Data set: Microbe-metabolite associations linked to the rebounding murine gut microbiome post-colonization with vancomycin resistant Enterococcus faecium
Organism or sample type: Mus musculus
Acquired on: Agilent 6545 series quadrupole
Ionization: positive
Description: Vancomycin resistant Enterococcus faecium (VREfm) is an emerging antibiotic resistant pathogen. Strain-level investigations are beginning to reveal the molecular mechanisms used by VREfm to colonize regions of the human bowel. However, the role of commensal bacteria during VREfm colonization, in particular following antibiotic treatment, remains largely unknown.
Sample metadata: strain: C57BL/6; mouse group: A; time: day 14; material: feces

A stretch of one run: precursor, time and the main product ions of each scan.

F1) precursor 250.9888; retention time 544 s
strong (>30%): 250.9875 223.9769

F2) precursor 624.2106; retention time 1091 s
strong (>30%): 234.0772 144.9929
medium (5-30%): 112.0735
